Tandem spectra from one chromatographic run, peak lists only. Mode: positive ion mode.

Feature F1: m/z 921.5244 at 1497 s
strong (>30%): 625.2205 626.2238 627.2198 643.2305
medium (5-30%): 537.2041 628.2209 644.2330 645.2290 903.5179 904.5197

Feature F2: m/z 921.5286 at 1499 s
strong (>30%): 625.2209 626.2238 627.2195 643.2308
medium (5-30%): 537.2051 628.2217 644.2336 645.2300 903.5176 904.5206

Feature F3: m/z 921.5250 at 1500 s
strong (>30%): 625.2209 626.2245 627.2199 643.2319
medium (5-30%): 537.2051 644.2339 645.2296 903.5182 904.5212 905.5195

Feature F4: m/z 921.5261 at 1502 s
strong (>30%): 625.2203 626.2234 627.2189 643.2311
medium (5-30%): 537.2050 628.2217 644.2338 645.2289 903.5176 904.5201

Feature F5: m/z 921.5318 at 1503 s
strong (>30%): 625.2207 626.2237 627.2194 643.2310
medium (5-30%): 537.2048 628.2219 644.2331 645.2292 903.5176 904.5202

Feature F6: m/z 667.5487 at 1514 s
strong (>30%): 667.5489

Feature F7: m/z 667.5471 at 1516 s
strong (>30%): 667.5474

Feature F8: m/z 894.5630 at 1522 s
strong (>30%): 510.2019 539.2404 540.2433 615.2565 894.5563
medium (5-30%): 509.1949 511.2031 524.2170 541.2489 616.2608

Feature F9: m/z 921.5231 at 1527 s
strong (>30%): 625.2212 643.2305 644.2321 645.2287 921.5275
medium (5-30%): 537.2059 539.2046 627.2184 642.2216 646.2302

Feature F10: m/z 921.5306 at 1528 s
strong (>30%): 643.2317 644.2350 645.2300 921.5282
medium (5-30%): 523.1879 537.2054 625.2203 626.2241 627.2198 642.2249

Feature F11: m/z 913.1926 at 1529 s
strong (>30%): 913.1943
weak (<5%): 845.6636

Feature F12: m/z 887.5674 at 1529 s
strong (>30%): 887.5682
medium (5-30%): 433.2386 445.2017 447.2166 459.2194 460.2250 461.2321 473.2325 505.2244 533.2554

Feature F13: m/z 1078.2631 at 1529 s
strong (>30%): 1078.2634
weak (<5%): 73.0464

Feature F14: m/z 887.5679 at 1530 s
strong (>30%): 887.5678
medium (5-30%): 431.1866 433.2382 445.2013 446.2077 447.2163 459.2175 460.2239 461.2320 505.2221

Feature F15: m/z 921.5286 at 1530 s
strong (>30%): 643.2306 644.2336 645.2297 921.5282
medium (5-30%): 522.1788 537.2047 625.2206 627.2189 642.2241 646.2296

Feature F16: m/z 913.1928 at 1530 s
strong (>30%): 913.1927
weak (<5%): 845.6603

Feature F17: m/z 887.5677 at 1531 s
strong (>30%): 887.5668
medium (5-30%): 433.2377 445.2021 446.2074 447.2161 459.2169 460.2237 461.2310 505.2239 533.2535

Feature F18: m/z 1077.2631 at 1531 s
strong (>30%): 1077.2616
weak (<5%): 73.0469 281.0520 355.0701 356.0705 357.0679 371.1005

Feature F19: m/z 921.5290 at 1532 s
strong (>30%): 643.2319 644.2344 645.2313 921.5295
medium (5-30%): 522.1812 523.1882 537.2053 625.2219 642.2245 646.2335

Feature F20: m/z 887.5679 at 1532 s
strong (>30%): 887.5679
medium (5-30%): 433.2386 445.2018 446.2080 447.2165 459.2176 460.2242 461.2317 505.2230 533.2538

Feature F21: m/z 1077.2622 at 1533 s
strong (>30%): 1077.2620
weak (<5%): 73.0469 207.0320 281.0516 283.0519 355.0699 357.0663 371.1014

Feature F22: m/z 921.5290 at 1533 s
strong (>30%): 643.2314 644.2336 645.2306 921.5276
medium (5-30%): 522.1804 523.1876 537.2043 625.2206 626.2247 642.2236

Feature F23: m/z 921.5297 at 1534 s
strong (>30%): 643.2312 644.2341 645.2303 921.5285
medium (5-30%): 523.1877 537.2050 625.2208 626.2239 642.2240 646.2307

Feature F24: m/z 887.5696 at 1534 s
strong (>30%): 887.5682
medium (5-30%): 431.1859 433.2381 445.2021 446.2080 447.2173 459.2175 460.2251 461.2315 533.2540

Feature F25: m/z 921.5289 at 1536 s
strong (>30%): 643.2310 644.2344 645.2297 921.5275
medium (5-30%): 522.1808 523.1863 537.2049 625.2208 642.2233 646.2332

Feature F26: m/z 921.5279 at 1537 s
strong (>30%): 643.2314 644.2346 645.2303 921.5287
medium (5-30%): 522.1804 523.1869 537.2046 625.2213 642.2238 646.2319

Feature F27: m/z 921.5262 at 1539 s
strong (>30%): 643.2308 644.2330 645.2293 921.5280
medium (5-30%): 523.1866 537.2045 625.2202 626.2233 642.2228 646.2318

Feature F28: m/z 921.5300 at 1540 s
strong (>30%): 643.2314 644.2340 645.2295 921.5293
medium (5-30%): 522.1804 523.1874 537.2048 625.2203 642.2232 646.2330

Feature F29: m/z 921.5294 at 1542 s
strong (>30%): 643.2307 644.2337 645.2296 921.5278
medium (5-30%): 523.1876 537.2045 625.2205 626.2242 642.2230 646.2314

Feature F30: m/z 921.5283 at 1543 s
strong (>30%): 643.2308 644.2335 645.2299 921.5278
medium (5-30%): 522.1805 523.1876 537.2048 625.2209 642.2228 646.2322

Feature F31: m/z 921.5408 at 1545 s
strong (>30%): 643.2314 644.2341 645.2304 921.5286
medium (5-30%): 522.1810 523.1882 537.2053 625.2208 642.2241 646.2330

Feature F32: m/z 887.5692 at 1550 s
strong (>30%): 459.2173 460.2236 473.2333 575.2649 576.2682 885.5514 887.5652
medium (5-30%): 461.2303 474.2378 487.2501

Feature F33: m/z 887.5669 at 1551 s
strong (>30%): 459.2177 460.2234 473.2326 575.2646 576.2682 885.5516 887.5616
medium (5-30%): 445.2011 461.2307 515.2427

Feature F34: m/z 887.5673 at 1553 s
strong (>30%): 459.2182 460.2238 461.2314 473.2338 575.2650 576.2684 885.5522 887.5624
medium (5-30%): 445.2025 447.2162

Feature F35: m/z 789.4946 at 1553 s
strong (>30%): 789.4938
medium (5-30%): 431.1864 433.2369 434.2429 445.2016 446.2076 447.2161 459.2190 460.2235 461.2318

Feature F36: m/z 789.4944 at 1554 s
strong (>30%): 789.4940
medium (5-30%): 431.1850 432.1919 433.2381 445.2021 446.2076 447.2160 459.2181 460.2231 461.2313

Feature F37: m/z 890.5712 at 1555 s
strong (>30%): 459.2173 460.2216 473.2330 474.2359 575.2653 576.2681
medium (5-30%): 461.2276 577.2709 870.5609 888.5651

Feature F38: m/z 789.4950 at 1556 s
strong (>30%): 789.4948
medium (5-30%): 431.1861 432.1926 433.2385 445.2017 446.2083 447.2170 459.2180 460.2259 461.2328

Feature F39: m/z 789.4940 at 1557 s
strong (>30%): 789.4940
medium (5-30%): 431.1858 433.2385 445.2032 446.2079 447.2162 459.2174 460.2248 461.2321 505.2220

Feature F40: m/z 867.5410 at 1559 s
strong (>30%): 460.2242 461.2313 533.2540 593.2747 867.5406
medium (5-30%): 433.2381 445.2027 446.2081 459.2179 505.2228

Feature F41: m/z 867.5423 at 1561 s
strong (>30%): 460.2249 533.2544 593.2744 867.5416
medium (5-30%): 433.2380 445.2018 447.2174 459.2181 461.2315 505.2227

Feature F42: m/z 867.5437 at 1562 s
strong (>30%): 460.2252 461.2323 533.2544 593.2759 867.5415
medium (5-30%): 445.2019 446.2087 459.2189 505.2211 594.2784

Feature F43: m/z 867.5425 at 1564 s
strong (>30%): 459.2177 460.2245 461.2328 533.2547 593.2756 867.5424
medium (5-30%): 431.1870 433.2373 445.2026 505.2230

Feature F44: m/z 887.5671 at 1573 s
strong (>30%): 887.5667
medium (5-30%): 431.1846 433.2376 445.2008 446.2057 447.2155 459.2165 460.2237 461.2312 817.6321

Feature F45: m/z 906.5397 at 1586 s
strong (>30%): 458.2087 459.2172 567.2145 627.2365 906.5363
medium (5-30%): 444.1931 457.2027 460.2208 628.2375 629.2355

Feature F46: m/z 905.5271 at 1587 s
strong (>30%): 459.2158 627.2353 905.5330
medium (5-30%): 443.1866 444.1919 457.2010 458.2082 567.2151 628.2390 629.2327

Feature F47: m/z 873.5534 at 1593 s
strong (>30%): 462.2040 535.2328 595.2546 871.5733 873.5511
medium (5-30%): 433.2016 434.2090 435.2173 461.1970 463.2117

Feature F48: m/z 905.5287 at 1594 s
strong (>30%): 494.1843 567.2141 627.2352 905.5318
medium (5-30%): 459.2165 479.1620 493.1776 495.1901 568.2175 628.2372

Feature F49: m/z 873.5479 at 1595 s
strong (>30%): 535.2327 595.2545 873.5505
medium (5-30%): 434.2087 435.2156 461.1960 462.2034 463.2098 596.2577 871.5715

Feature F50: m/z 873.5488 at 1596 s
strong (>30%): 462.2026 535.2330 595.2537 871.5722 873.5516
medium (5-30%): 434.2075 435.2166 461.1964 463.2094 596.2568

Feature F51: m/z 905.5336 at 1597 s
strong (>30%): 494.1854 567.2151 627.2360 905.5328
medium (5-30%): 459.2171 479.1629 493.1779 495.1906 628.2382 629.2344

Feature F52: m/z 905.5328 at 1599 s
strong (>30%): 479.1630 493.1784 494.1855 567.2149 627.2360 905.5333
medium (5-30%): 459.2176 495.1905 628.2382 629.2354

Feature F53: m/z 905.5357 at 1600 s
strong (>30%): 479.1627 494.1853 567.2150 627.2357 905.5331
medium (5-30%): 459.2171 493.1784 495.1915 628.2393 629.2347

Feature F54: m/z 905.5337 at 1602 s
strong (>30%): 479.1630 494.1856 567.2149 627.2355 905.5327
medium (5-30%): 459.2173 493.1784 495.1910 628.2379 629.2341

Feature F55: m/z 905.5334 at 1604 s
strong (>30%): 494.1850 567.2146 627.2350 905.5323
medium (5-30%): 459.2168 479.1624 493.1779 495.1901 628.2379 629.2342

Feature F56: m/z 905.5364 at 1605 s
strong (>30%): 479.1631 494.1855 567.2155 627.2360 905.5336
medium (5-30%): 459.2177 493.1788 495.1907 628.2384 629.2350

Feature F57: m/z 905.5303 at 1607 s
strong (>30%): 494.1855 567.2151 627.2360 905.5334
medium (5-30%): 459.2172 479.1630 493.1786 495.1910 628.2385 629.2348

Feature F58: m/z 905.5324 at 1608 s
strong (>30%): 494.1853 567.2151 627.2358 905.5331
medium (5-30%): 459.2169 479.1631 493.1787 495.1905 628.2383 629.2344

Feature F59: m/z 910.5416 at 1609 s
strong (>30%): 629.2333 630.2370 908.5348
medium (5-30%): 460.2216 481.1602 482.1642 496.1810 497.1876 569.2137 570.2148

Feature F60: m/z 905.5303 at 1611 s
strong (>30%): 479.1626 493.1783 494.1850 567.2149 627.2351 905.5327
medium (5-30%): 459.2169 495.1904 628.2379 629.2337

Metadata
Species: Pseudo-nitzschia multistriata
MS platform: Bruker Daltonics maXis series
Medium: artificial sea water
Material: cell pellet endo-metabolites
Title: MetaboLights MTBLS1714 - GNPS A metabolomics exploration of the sexual phase in the marine diatom Pseudo-nitzschia multistriata
Keywords: GNPS Metabolomics MetaboLights
Repository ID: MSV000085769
